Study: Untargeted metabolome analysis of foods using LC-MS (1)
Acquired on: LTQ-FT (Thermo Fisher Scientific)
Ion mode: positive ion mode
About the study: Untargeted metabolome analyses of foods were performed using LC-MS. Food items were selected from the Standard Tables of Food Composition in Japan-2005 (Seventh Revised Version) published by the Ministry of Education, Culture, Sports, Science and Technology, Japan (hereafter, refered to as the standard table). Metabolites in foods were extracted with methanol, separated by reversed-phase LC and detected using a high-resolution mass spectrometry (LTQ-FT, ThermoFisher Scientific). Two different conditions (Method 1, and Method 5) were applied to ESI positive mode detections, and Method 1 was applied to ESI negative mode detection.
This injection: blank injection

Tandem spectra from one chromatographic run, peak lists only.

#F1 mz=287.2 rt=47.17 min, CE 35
269.2	999
246.0	377
201.1	272
187.1	239
163.0	200
269.8	197
159.2	191
183.1	158
119.1	120
191.0	115

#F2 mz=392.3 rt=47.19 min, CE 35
149.1	999
261.5	398
279.9	382
149.9	306
185.0	239
167.1	236
375.2	235
260.4	233
279.2	225
343.0	149

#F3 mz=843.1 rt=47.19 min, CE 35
825.1	999
248.1	280
391.5	176
322.1	132
469.9	108
553.2	102
591.2	98

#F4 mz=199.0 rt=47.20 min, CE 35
157.9	999
121.1	654
97.0	457
81.0	415
83.0	395
156.1	351
113.7	311
180.7	298
106.9	278
140.1	247

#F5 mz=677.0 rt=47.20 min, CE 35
652.4	999
636.4	835
613.0	493
548.6	359
631.0	276
641.5	268

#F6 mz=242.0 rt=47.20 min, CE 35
224.0	999
200.9	833
219.3	482
214.1	341
153.8	283
224.8	172
212.9	112

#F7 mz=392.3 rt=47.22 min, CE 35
148.8	999
261.5	624
374.5	301
149.9	299
279.9	266
342.9	266
324.8	217
351.4	188
347.1	160
333.3	132

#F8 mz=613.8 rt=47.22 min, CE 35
567.4	999
595.6	897
559.8	738
388.4	484

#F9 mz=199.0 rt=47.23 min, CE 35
181.1	999
157.9	807
110.9	582
97.0	444
83.0	387
99.9	331
121.0	217
109.2	210
122.0	209
95.0	200

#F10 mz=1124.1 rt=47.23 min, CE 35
780.1	999
1036.0	804

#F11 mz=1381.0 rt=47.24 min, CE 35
1107.0	999
932.3	105

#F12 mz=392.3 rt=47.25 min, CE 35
149.0	999
150.1	286
340.2	269
279.8	199
357.1	199
374.1	148
333.2	143
346.5	126
373.2	100
261.2	88

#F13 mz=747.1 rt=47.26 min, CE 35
387.2	999

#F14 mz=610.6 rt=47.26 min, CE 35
592.0	999
581.1	878
580.1	860
476.3	771
569.5	705
564.1	385
555.4	175
531.2	127
516.2	83

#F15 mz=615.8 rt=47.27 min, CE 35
608.0	999
542.3	547
466.7	145
597.2	70

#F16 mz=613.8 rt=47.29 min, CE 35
542.4	999
584.6	796
568.1	374
577.1	353
301.1	244

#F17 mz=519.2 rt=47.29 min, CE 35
405.8	999
257.3	950
421.3	654
356.4	371
281.7	266
483.2	224

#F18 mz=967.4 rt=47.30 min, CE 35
440.3	999
795.4	346
947.5	167

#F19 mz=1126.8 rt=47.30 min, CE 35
384.7	999
845.9	932

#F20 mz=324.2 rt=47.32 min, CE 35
268.2	999

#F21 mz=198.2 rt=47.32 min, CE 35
96.9	999
121.0	892
68.9	814
180.1	731
107.0	552
114.0	533
82.9	505
111.0	481
156.2	431
135.1	430

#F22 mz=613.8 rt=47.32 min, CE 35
491.9	999
592.0	613
364.4	250
312.4	137

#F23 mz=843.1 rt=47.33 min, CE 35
796.7	999
798.6	452
770.2	413

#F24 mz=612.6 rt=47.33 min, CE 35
577.3	999
595.2	499
547.6	340
510.2	267
271.1	258
586.2	252
578.8	189
556.0	177
262.9	123
390.7	79

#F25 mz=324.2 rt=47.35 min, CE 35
268.2	999

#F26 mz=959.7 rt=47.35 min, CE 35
946.6	999
936.4	717

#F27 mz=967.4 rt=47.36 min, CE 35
958.0	999
737.4	785
610.4	186

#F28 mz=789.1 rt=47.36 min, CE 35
780.5	999
732.0	922
741.3	553
728.3	297
750.9	274
788.9	176
710.1	144
642.3	103

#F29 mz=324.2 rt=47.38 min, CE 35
268.1	999
212.1	43

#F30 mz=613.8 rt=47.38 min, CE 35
359.0	999
503.4	877
481.3	775
221.5	732
594.9	521
249.1	416
596.4	360
613.5	174
556.0	158
